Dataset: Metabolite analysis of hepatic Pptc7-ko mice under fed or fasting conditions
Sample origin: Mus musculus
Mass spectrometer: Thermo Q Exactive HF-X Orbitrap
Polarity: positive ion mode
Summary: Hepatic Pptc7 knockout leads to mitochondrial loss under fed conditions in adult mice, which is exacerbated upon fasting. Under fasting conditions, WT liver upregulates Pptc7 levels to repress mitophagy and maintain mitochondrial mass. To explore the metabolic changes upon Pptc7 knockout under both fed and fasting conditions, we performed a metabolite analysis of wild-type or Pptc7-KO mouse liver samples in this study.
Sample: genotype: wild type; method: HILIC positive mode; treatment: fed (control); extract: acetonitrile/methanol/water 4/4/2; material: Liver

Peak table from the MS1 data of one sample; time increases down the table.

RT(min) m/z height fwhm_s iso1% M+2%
9.47 170.0787 9.4e5 6 6 -
9.47 172.0604 4.5e5 5 - -
9.47 233.0509 4.1e5 5 - -
9.47 84.0813 3.6e5 3 - -
9.47 227.0428 2.9e5 5 - -
9.47 84.0450 2.5e5 5 - -
9.47 171.0764 2.2e5 7 - -
9.49 122.0814 1.9e6 4 5 -
9.49 148.0968 9.3e5 5 8 -
9.50 262.9815 1.7e6 17 - -
9.50 247.0039 5.2e5 18 18 16
9.50 304.0079 3.0e5 18 - -
9.50 160.0968 2.9e5 6 - -
9.50 223.0082 2.8e5 18 - -
9.50 207.0797 2.6e5 3 - -
9.50 379.9940 2.5e5 10 - -
9.50 338.9673 2.4e5 15 - -
9.50 364.0163 2.3e5 15 - -
9.52 344.9844 5.4e5 15 - -
9.52 681.4837 3.1e5 31 20 -
9.52 420.9706 2.4e5 12 - -
9.52 120.9664 2.3e5 20 - -
9.55 680.4804 4.8e5 41 - -
9.56 225.2073 9.0e5 40 - -
9.56 271.1399 2.2e5 6 - -
9.57 140.0376 3.1e5 6 - -
9.57 220.2221 2.5e5 21 - -
9.59 201.0870 3.4e5 5 - -
9.61 240.0954 4.7e5 5 9 -
9.61 218.1135 3.3e5 5 - -
9.61 318.1910 2.2e5 6 - -
9.63 144.1019 5.9e5 8 9 -
9.63 152.0706 2.8e5 6 - -
9.64 199.0906 4.3e5 7 - -
9.65 688.1562 2.3e5 5 29 -
9.66 276.1805 1.1e6 7 14 -
9.66 100.0874 5.5e5 18 - -
9.66 128.9536 3.1e5 17 - -
9.66 201.1961 2.8e5 31 - -
9.67 105.0426 2.0e6 19 - -
9.67 186.9954 1.9e6 22 - -
9.67 146.0189 1.8e6 24 - -
9.67 410.1049 1.4e6 4 16 7
9.67 268.9983 6.8e5 21 - -
9.67 432.0870 5.2e5 4 16 -
9.67 139.1230 2.4e5 52 - -
9.69 164.1282 4.2e5 8 10 -
9.69 220.0692 3.5e5 7 - -
9.70 304.1026 3.5e5 5 - -
9.71 158.1288 4.4e5 7 - -
9.71 163.0478 3.0e5 8 - -
9.72 148.0345 9.2e5 5 - -
9.72 497.1339 2.4e5 5 22 -
9.74 107.9672 6.6e5 11 - -
9.74 378.1329 3.9e5 5 20 -
9.74 105.0679 2.2e5 5 - -
9.76 147.0765 4.9e5 5 - -
9.77 160.0344 2.4e6 5 5 -
9.77 255.0653 7.0e5 5 14 -
9.77 214.0386 4.1e5 5 - -
9.77 277.0473 3.7e5 5 - -
9.77 341.0480 2.7e5 5 - -
9.77 239.0879 2.1e5 4 - -
9.78 157.0973 1.1e6 5 7 -
9.78 778.5171 1.0e6 5 63 11
9.78 319.0660 6.0e5 5 17 -
9.78 335.0949 3.3e5 7 - -
9.78 298.1069 2.9e5 3 - -
9.79 205.0255 2.0e6 4 - -
9.79 228.0867 7.3e5 6 11 -
9.79 134.0813 5.8e5 5 - -
9.79 227.0073 3.7e5 5 - -
9.79 320.2069 2.5e5 5 - -
9.81 179.1179 2.2e5 32 - -
9.81 132.0657 2.2e5 5 - -
9.84 155.0427 8.1e5 5 - -
9.84 221.0034 4.3e5 6 - -
9.85 143.0815 8.0e5 6 - -
9.86 81.0454 7.5e5 9 - -
9.86 95.0609 5.4e5 14 - -
9.86 122.0716 3.9e5 4 - -
9.86 130.1592 3.6e5 36 - -
9.86 142.0630 3.3e5 4 - -
9.87 663.4539 2.6e6 42 50 12
9.87 721.5071 1.2e6 23 50 13
9.87 274.2739 6.0e5 36 - -
9.87 230.2479 4.3e5 33 - -
9.87 107.9672 4.1e5 11 - -
9.87 117.0749 3.9e5 5 - -
9.87 708.5126 3.6e5 17 - -
9.87 415.2114 2.1e5 22 29 -
9.88 176.1646 7.7e5 20 - -
9.88 118.1229 4.2e5 36 - -
9.88 288.2896 3.5e5 37 19 -
9.88 288.2533 3.0e5 28 - -
9.88 173.0922 2.9e5 9 - -
9.88 113.1077 2.7e5 38 - -
9.89 168.0438 3.0e6 4 4 5
9.89 100.0874 5.7e5 21 - -
9.89 69.0454 2.8e5 17 - -
